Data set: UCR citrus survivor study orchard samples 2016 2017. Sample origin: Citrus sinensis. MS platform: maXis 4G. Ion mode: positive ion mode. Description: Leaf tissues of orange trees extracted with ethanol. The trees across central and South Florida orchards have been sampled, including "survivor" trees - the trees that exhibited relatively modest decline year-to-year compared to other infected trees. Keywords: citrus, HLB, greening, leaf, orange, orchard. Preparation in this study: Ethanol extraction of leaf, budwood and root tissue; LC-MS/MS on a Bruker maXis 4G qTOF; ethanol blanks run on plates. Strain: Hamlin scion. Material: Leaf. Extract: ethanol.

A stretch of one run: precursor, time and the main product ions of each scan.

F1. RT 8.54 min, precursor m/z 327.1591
strong (>30%): 327.164
medium (5-30%): 84.960 117.995 157.061 189.101 201.055 203.033 213.056 214.064 225.093 227.074 228.073 239.066 242.054 249.005 254.062 254.955 255.072 259.101 267.137 271.091 283.100 285.108 290.893 297.114 297.926 304.904 304.943

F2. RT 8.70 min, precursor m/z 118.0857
strong (>30%): 118.086
medium (5-30%): 76.926

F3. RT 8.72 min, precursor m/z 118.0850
strong (>30%): 118.087
medium (5-30%): 94.942

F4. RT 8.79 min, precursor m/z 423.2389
strong (>30%): 333.172 405.231 405.730 414.239
medium (5-30%): 77.039 97.027 121.103 135.113 151.044 183.041 227.107 259.210 275.202 288.916 293.048 305.684 325.152 329.027 343.049 351.182 372.204 375.028 405.686 406.229 414.740 415.224 415.253 423.243

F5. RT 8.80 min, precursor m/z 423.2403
strong (>30%): 405.228 405.736 414.231
medium (5-30%): 133.102 159.111 169.220 183.045 205.050 214.078 259.203 277.214 282.310 293.047 293.186 315.162 315.192 324.699 326.210 333.174 335.196 338.707 351.185 352.182 372.204 381.091 404.231 406.230 423.243

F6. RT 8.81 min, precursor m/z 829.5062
strong (>30%): 829.506
medium (5-30%): 408.293 535.286 536.287 611.465
weak (<5%): 136.915 159.112 172.125 201.006 261.215 358.897 363.165 392.291 405.737 408.825 492.106 510.834 546.788 604.644 628.732 659.705 671.084 676.729 693.733 696.738 706.692 807.582 827.013

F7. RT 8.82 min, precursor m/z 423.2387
strong (>30%): 405.228
medium (5-30%): 121.099 158.998 177.101 263.103 285.180 293.052 326.933 333.181 335.188 351.186 361.860 363.013 366.878 372.197 377.217 378.364 384.709 385.693 386.435 387.190 399.838 405.734 406.228 408.377 414.229 414.742 415.251

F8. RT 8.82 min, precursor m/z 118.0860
strong (>30%): 118.084
medium (5-30%): 76.930 85.946 112.951

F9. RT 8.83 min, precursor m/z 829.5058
strong (>30%): 535.293 829.510
medium (5-30%): 130.036 146.996 174.137 257.061 258.187 273.029 292.854 295.955 316.940 351.185 426.874 447.889 589.270 609.460 611.726 622.046 653.881 657.697 675.332 725.145 742.641 750.612 781.729 787.245 826.969 827.235

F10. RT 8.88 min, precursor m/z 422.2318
strong (>30%): 287.110 333.161 381.207 413.229 413.730
medium (5-30%): 123.111 131.091 209.105 243.088 268.946 269.919 272.127 276.895 281.190 291.199 320.879 327.167 331.225 339.156 343.050 349.167 353.167 373.207 384.420 391.190 400.845 413.179 422.233

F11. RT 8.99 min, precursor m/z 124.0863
strong (>30%): 124.085
medium (5-30%): 84.959

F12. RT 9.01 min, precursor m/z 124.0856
strong (>30%): 124.085
medium (5-30%): 84.958 102.969

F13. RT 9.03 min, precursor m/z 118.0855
strong (>30%): 118.085
medium (5-30%): 76.929 96.991 107.024

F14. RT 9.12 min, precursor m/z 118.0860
strong (>30%): 118.086
medium (5-30%): 116.971 117.069 117.959 117.979

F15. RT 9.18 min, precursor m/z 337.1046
strong (>30%): 337.106
medium (5-30%): 80.056 117.985 136.999 173.162 178.078 190.932 213.058 243.208 270.979 286.912 291.840 299.927 302.903 309.884 309.914 310.820 314.378 335.252
weak (<5%): 183.989 303.895 308.176 333.082

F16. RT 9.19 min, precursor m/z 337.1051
strong (>30%): 337.102
medium (5-30%): 74.933 115.955 189.970 229.092 229.967 252.877 254.138 259.898 263.857 272.889 288.894 296.136 296.334 302.211 305.963 308.912 321.293 331.205 335.031
weak (<5%): 331.904

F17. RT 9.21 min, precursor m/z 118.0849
strong (>30%): 118.087
medium (5-30%): 76.931

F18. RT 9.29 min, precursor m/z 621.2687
strong (>30%): 621.275
medium (5-30%): 137.060 167.937 195.954 210.110 229.918 255.070 269.930 369.968 420.216 437.036 442.766 445.781 448.219 463.209 506.234 519.240 520.213 521.263 531.783 533.215 540.001 543.233 547.246 550.254 559.481 590.807 593.286

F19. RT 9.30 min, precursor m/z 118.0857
strong (>30%): 118.084
medium (5-30%): 94.933 97.005

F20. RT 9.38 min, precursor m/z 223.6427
strong (>30%): 149.014 169.840 178.824 179.134 190.138 199.139 212.134
medium (5-30%): 85.033 130.828 155.976 161.966 163.039 176.919 179.055 183.843 187.179 187.845 188.132 190.095 194.045 194.129 194.987 195.061 196.083 202.912 203.077 203.107 203.137

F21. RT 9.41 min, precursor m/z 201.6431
strong (>30%): 173.051 179.133 188.134 190.133 199.142
medium (5-30%): 156.983 168.058 172.063 177.952 178.080 178.801 178.948 179.034 179.166 182.075 197.139 197.942

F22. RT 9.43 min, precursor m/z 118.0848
strong (>30%): 118.085
medium (5-30%): 116.972 117.957 118.121
weak (<5%): 117.975

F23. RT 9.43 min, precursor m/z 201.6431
strong (>30%): 170.123 173.040 178.805 179.128 179.896 180.932 186.060 187.061 188.129 190.131 198.055
medium (5-30%): 159.115 176.982 179.982 183.162 186.126

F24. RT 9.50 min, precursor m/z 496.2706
strong (>30%): 487.265 487.768
medium (5-30%): 97.033 147.033 177.008 191.046 207.018 237.029 275.048 282.111 302.078 317.177 333.169 334.177 335.193 348.663 351.187 352.192 356.187 369.336 383.765 390.881 399.861 405.188 446.737 448.155 455.813 488.277

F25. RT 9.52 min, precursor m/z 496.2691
strong (>30%): 487.261 487.767
medium (5-30%): 259.205 277.227 315.158 317.177 333.174 335.186 454.734 488.270
weak (<5%): 131.036 132.005 163.117 195.013 333.240 334.171 336.183 351.161 353.867 368.840 385.446 393.670 444.949 455.813 456.694 458.833 465.868 487.499

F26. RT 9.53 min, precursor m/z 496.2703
strong (>30%): 349.157 487.260 487.761
medium (5-30%): 84.960 95.083 96.088 105.068 156.036 158.999 189.005 219.016 257.147 269.100 276.133 279.053 283.179 293.048 317.174 319.161 321.043 335.185 353.295 358.163 367.172 394.822 456.345 488.261 496.277

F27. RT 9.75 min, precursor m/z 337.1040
strong (>30%): 337.104
medium (5-30%): 163.972 196.144 217.964 232.121 251.885 259.066 272.923 281.090 284.115 290.899 291.905 294.912 296.812 298.829 301.893 323.916 335.227
weak (<5%): 213.983 247.173 299.209 306.877 327.950 335.254

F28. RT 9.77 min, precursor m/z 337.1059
strong (>30%): 337.106
medium (5-30%): 115.078 157.015 167.086 229.093 230.888 260.105 277.179 283.882 287.016 287.933 288.934 308.922 308.949 313.218 315.881 327.212 333.914 335.136
weak (<5%): 234.896 312.925

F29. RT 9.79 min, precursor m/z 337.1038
strong (>30%): 337.107
medium (5-30%): 100.990 200.928 205.988 227.011 248.936 253.888 270.885 287.004 292.930 300.882 308.903 315.106 317.186 319.345 323.390 329.885 330.878 334.907
weak (<5%): 210.883 312.003

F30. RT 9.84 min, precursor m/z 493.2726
strong (>30%): 493.274
medium (5-30%): 103.041 135.122 207.015 252.925 273.101 279.096 279.928 285.103 287.109 313.142 316.114 331.172 345.143 389.844 391.858 401.682 412.211 412.727 424.242 429.150 434.792 437.708 440.306 444.239 444.746 452.232 473.185

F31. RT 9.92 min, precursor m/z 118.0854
strong (>30%): 118.085
medium (5-30%): 117.935 117.962 117.979 118.116

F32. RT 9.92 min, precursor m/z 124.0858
strong (>30%): 124.086
medium (5-30%): 84.956

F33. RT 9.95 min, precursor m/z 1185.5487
strong (>30%): 593.279 594.281
medium (5-30%): 186.121 533.262 594.180 595.293
weak (<5%): 238.906 265.178 269.106 427.808 438.283 592.299 593.173 598.932 612.947 643.170 678.008 721.687 797.771 832.539 883.490 957.693 968.359 1000.637 1055.795 1059.560 1088.894 1152.350

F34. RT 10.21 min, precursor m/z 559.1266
strong (>30%): 559.130
medium (5-30%): 227.041 299.065
weak (<5%): 177.057 188.027 203.017 223.043 223.066 225.051 267.996 275.963 300.913 302.056 326.723 327.948 347.144 371.105 373.071 397.343 422.192 456.756 519.778 523.354 536.233 539.397 554.143 557.252 557.400

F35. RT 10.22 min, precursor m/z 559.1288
strong (>30%): 559.129
medium (5-30%): 220.938 225.041
weak (<5%): 175.901 223.063 225.063 229.107 241.078 259.737 280.907 290.896 297.086 304.001 314.090 341.232 365.823 375.079 393.187 398.808 428.178 435.408 435.529 482.803 509.665 512.382 515.199 538.402 557.435

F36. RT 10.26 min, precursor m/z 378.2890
strong (>30%): 341.301 378.289
medium (5-30%): 75.894 81.072 93.018 112.029 121.035 133.103 149.014 158.963 185.013 245.159 258.918 267.272 269.124 285.250 303.281 313.873 323.231 331.095 341.208 341.239 342.307 343.905 347.086 349.775 357.204 359.242

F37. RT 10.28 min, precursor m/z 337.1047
strong (>30%): 337.109
medium (5-30%): 75.010 140.976 167.006 250.908 274.844 277.888 291.088 308.909 309.925 335.112 335.224
weak (<5%): 109.100

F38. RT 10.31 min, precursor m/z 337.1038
strong (>30%): 337.108
medium (5-30%): 138.030 162.903 163.007 177.998 212.115 230.922 234.896 253.829 266.955 276.843 278.925 286.882 289.873 292.863 296.332 299.900 303.049 311.879 312.874 316.241 321.192 335.227

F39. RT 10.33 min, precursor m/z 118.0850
strong (>30%): 118.084
medium (5-30%): 74.934 76.932 94.941

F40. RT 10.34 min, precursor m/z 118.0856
strong (>30%): 118.086
weak (<5%): 76.933

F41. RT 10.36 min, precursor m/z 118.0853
strong (>30%): 118.084
medium (5-30%): 76.933

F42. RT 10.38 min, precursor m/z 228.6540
strong (>30%): 147.041 149.011 159.004 163.960 175.040 183.084 187.037 187.077 211.077 213.052
medium (5-30%): 113.133 119.977 121.975 141.985 145.955 160.052 166.052 167.022 177.048 184.894 189.999 201.055 201.088 202.087 214.062 226.155 226.213

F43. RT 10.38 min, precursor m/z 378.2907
strong (>30%): 378.288
medium (5-30%): 85.100 97.099 112.027 123.116 149.013 223.046 245.155 267.264 268.273 341.239 341.307 342.242 359.247 359.313
weak (<5%): 83.084 95.080 110.104 137.126 208.136 246.158 249.777 285.278 323.238 343.312 360.240 360.329 361.163

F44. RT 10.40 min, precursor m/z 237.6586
strong (>30%): 131.001 149.010 217.148 226.150
medium (5-30%): 81.069 95.086 97.103 109.104 148.987 149.059 167.003 167.024 182.890 208.128 217.112 227.133 231.926
weak (<5%): 150.004 184.000 190.035 212.101

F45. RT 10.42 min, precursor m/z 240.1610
strong (>30%): 130.998 149.011 167.023 217.143 226.150
medium (5-30%): 81.066 95.085 96.089 98.974 100.989 109.101 112.990 149.130 150.024 165.162 185.029 190.035 200.041 205.869 208.140 208.878 216.211 217.099 217.204 228.150 231.197 238.158 240.164

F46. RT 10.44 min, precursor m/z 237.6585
strong (>30%): 149.013 167.021 217.144 226.149
medium (5-30%): 83.072 93.020 125.132 131.001 148.964 152.115 154.897 174.902 179.141 185.039 191.121 192.913 198.221 199.143 201.881 210.921 215.925 232.908
weak (<5%): 201.940

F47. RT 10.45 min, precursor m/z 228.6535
strong (>30%): 175.039 201.052
medium (5-30%): 113.096 131.047 141.034 141.993 144.060 149.011 149.128 159.044 160.049 171.044 173.057 176.045 181.951 185.032 185.058 186.958 186.984 187.044 189.057 208.142 211.072 213.047

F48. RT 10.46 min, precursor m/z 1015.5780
strong (>30%): 657.271 658.272
medium (5-30%): 333.169 659.273 880.012
weak (<5%): 198.993 339.051 357.228 395.187 399.180 433.267 438.098 494.593 586.180 652.414 656.999 657.177 657.514 745.004 833.926 861.607 888.675 932.318 965.422 971.482 984.978 1001.626 1012.481

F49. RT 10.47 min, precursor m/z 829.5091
strong (>30%): 743.435 744.433 829.507
medium (5-30%): 335.255 465.210 466.216 507.396 519.291 520.296 714.433 743.354 745.443 811.505
weak (<5%): 117.071 243.082 287.159 317.188 334.244 374.214 381.314 392.742 509.311 533.275 674.375 713.474 731.432 743.320 812.494

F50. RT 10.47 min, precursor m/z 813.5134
strong (>30%): 813.512
medium (5-30%): 519.293 535.290
weak (<5%): 83.051 144.067 150.128 161.136 243.081 261.217 315.100 317.177 317.206 324.197 334.242 335.253 336.264 406.230 520.292 591.311 611.461 612.471 613.479 630.495 661.383 756.513 809.987 810.494 811.513

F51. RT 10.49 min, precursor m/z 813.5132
strong (>30%): 813.513
medium (5-30%): 519.292 612.469
weak (<5%): 243.083 244.123 246.995 317.177 318.212 333.173 333.267 335.258 336.260 337.270 481.522 497.308 520.295 535.288 536.292 591.316 611.457 612.363 613.459 613.487 619.353 798.536 809.500 810.518 811.003
